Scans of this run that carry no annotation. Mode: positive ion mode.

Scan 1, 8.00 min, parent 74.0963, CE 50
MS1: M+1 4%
46.065	10
74.096	100

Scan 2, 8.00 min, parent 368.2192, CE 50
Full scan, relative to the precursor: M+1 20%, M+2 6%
106.569	55
110.071	100
134.554	51
159.815	45
194.752	51

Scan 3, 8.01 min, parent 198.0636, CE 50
56.789	100
67.082	94
68.472	99
114.073	97

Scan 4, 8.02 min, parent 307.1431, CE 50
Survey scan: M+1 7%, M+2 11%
75.874	45
126.079	45
185.039	79
217.892	50
259.122	57
261.138	100

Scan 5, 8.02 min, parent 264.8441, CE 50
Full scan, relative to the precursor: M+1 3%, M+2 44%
52.794	46
79.348	51
83.076	61
93.940	46
94.609	55
98.149	47
109.295	58
111.828	55
112.896	100

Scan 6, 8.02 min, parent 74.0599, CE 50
46.065	100
74.060	6

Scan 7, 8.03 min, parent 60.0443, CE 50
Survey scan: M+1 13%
42.034	1
43.018	33
48.559	1
60.044	100

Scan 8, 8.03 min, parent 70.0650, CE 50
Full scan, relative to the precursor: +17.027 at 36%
50.198	17
70.065	100

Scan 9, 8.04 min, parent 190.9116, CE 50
48.004	81
59.025	89
82.787	100
142.544	82

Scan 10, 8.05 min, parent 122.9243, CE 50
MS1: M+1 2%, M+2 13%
56.039	22
76.094	100
80.050	50

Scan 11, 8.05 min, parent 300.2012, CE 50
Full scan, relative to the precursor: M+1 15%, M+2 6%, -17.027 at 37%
59.712	83
61.488	87
63.116	85
83.414	91
125.076	90
125.881	100

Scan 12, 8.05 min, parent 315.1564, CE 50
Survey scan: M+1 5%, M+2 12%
102.095	82
130.102	100
142.014	85
308.823	89

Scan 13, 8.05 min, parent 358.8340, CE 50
94.175	100

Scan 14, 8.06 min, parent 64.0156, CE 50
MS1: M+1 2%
40.101	81
41.060	84
59.659	100

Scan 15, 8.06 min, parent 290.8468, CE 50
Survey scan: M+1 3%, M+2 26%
52.454	58
73.467	46
95.344	60
103.680	47
119.495	51
122.924	100
134.617	50
193.037	59
212.609	48
284.304	55

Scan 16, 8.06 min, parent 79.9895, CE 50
42.060	91
53.397	100
64.889	93

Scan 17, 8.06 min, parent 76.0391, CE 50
76.039	100

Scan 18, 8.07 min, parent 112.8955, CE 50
44.049	23
70.065	100
96.081	95

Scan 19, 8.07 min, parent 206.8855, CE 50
65.138	94
97.067	100
144.504	93

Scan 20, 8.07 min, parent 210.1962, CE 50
53.194	100
61.810	94
66.203	87
109.189	98
112.563	98
125.332	99
192.101	89

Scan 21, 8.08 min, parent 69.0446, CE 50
43.005	10
46.486	10
69.045	100

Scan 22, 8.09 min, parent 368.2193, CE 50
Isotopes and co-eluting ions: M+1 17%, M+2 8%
66.867	93
68.758	94
69.953	92
77.715	100
96.963	96
97.613	85
143.965	99
297.460	94

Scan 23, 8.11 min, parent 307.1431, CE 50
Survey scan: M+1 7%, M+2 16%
63.064	37
259.124	43
261.140	100

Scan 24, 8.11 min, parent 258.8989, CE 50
57.443	90
60.259	89
122.924	93
138.475	100
199.767	89
201.827	90

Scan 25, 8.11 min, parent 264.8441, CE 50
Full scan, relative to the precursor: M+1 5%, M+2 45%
52.041	66
83.084	59
88.117	60
94.013	75
112.896	100
134.974	61

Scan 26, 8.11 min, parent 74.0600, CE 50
46.065	100
74.060	6

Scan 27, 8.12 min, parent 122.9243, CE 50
76.094	100
80.049	73
119.921	24

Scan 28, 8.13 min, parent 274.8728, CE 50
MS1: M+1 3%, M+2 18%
79.964	100
126.101	88
153.129	85
174.787	98

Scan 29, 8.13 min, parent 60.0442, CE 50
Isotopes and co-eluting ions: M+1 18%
42.034	3
43.018	35
44.045	1
60.044	100

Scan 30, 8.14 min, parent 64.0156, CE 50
41.088	78
41.931	84
43.114	77
43.621	90
43.758	100
46.416	81
47.066	63
48.619	78
50.052	82
50.676	83
51.162	78
51.999	82
52.062	75
53.196	77
55.476	82
57.111	81
57.699	83
58.560	77
61.154	84
61.658	86

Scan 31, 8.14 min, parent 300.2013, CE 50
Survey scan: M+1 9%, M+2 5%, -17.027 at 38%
93.244	100
128.629	88
143.529	92

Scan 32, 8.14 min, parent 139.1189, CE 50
70.065	43
92.110	100
97.076	26
98.097	60
111.092	59
121.040	33
124.099	42

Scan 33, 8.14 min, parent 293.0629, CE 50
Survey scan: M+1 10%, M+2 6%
52.502	91
66.119	84
118.484	84
165.340	100
169.024	89
183.889	84

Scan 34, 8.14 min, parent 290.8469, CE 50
58.505	99
107.928	87
115.900	93
287.214	100

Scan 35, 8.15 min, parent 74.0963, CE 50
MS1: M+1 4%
46.065	10
74.096	100

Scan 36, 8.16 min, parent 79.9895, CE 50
51.390	96
51.467	85
55.682	88
58.711	99
59.316	88
61.267	100
65.776	88

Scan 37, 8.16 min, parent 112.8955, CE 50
42.034	12
44.049	18
70.065	100
96.081	74

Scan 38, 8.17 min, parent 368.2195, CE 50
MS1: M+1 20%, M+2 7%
87.098	54
110.072	100
172.070	57
215.828	68
295.922	51

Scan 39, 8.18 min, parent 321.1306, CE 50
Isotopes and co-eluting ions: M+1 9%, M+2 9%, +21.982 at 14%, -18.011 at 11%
75.659	77
81.628	83
111.226	100
153.228	86
234.277	79
251.833	84

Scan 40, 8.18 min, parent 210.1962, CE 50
48.236	90
58.070	100
59.104	79
60.790	81
90.418	96
139.123	96
187.851	97

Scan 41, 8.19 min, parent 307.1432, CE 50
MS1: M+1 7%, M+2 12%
63.960	28
101.898	26
185.038	36
187.054	71
259.123	42
261.139	100

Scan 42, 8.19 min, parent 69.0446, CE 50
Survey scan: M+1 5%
40.532	11
48.061	11
69.045	100

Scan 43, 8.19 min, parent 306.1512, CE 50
81.949	90
125.143	78
157.914	83
184.759	94
234.450	78
247.463	100

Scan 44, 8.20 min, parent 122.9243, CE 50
76.094	100
80.050	55
96.044	24

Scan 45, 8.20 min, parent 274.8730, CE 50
55.335	87
69.538	88
140.530	83
141.957	84
198.953	100

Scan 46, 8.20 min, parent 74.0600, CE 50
46.065	100
74.060	9

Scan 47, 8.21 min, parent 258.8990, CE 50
66.628	80
110.475	83
121.603	90
122.924	100
167.074	92
247.071	87

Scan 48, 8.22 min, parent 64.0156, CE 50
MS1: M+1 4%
41.650	100
41.969	85
43.896	82
48.408	89

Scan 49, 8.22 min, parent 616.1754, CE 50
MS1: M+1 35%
94.117	9
396.052	10
406.116	10
497.141	50
498.148	81
557.162	83
616.175	100

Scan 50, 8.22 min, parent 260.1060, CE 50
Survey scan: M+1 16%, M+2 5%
142.020	53
185.883	57
201.092	100
246.220	48

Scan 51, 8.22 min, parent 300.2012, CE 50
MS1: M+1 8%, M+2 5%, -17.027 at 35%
75.905	80
89.060	94
184.108	100
204.067	82

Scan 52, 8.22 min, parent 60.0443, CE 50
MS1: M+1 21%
42.034	3
43.018	37
43.117	1
47.016	1
52.628	1
60.044	100

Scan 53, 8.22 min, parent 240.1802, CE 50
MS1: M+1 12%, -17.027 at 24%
52.450	78
89.060	89
133.636	82
173.828	90
196.489	100

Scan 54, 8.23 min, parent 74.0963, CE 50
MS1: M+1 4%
46.065	11
74.096	100

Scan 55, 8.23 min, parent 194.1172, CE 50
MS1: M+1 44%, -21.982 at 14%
58.065	31
107.049	29
135.044	100
194.118	43

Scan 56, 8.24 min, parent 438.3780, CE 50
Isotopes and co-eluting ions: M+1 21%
89.060	96
111.971	78
320.071	100
337.053	82
394.900	81
405.188	91

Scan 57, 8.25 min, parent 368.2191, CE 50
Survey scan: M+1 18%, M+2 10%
56.458	85
56.619	84
65.954	92
69.751	85
72.116	76
108.242	100
108.635	89
150.243	88

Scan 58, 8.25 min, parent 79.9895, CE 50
57.909	100
63.514	100
73.239	86

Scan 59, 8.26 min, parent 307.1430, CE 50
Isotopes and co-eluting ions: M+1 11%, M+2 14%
54.061	21
151.883	23
187.054	32
261.137	100

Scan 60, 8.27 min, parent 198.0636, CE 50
44.543	87
79.401	100
94.844	87
108.175	100
160.738	87

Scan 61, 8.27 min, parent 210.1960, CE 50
46.997	90
47.060	80
47.069	91
57.910	87
65.993	93
65.998	91
81.000	100
85.914	84
92.092	81
94.929	99
95.931	93
98.024	92
109.044	84
112.999	81
113.105	90
116.087	90
126.843	84
139.017	83
141.860	83
171.046	86
173.046	79
194.081	90

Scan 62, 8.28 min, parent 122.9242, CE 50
41.529	20
51.551	21
69.667	21
76.094	100
78.413	21
80.050	46

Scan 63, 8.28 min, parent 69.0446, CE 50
45.123	10
51.035	9
69.045	100

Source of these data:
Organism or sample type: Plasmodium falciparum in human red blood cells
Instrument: Thermo Orbitrap Exploris 240
Dose: 41 µM
Time: 8 h
Strain: PfD7-GFP
Material: red blood cells
Health: infected
This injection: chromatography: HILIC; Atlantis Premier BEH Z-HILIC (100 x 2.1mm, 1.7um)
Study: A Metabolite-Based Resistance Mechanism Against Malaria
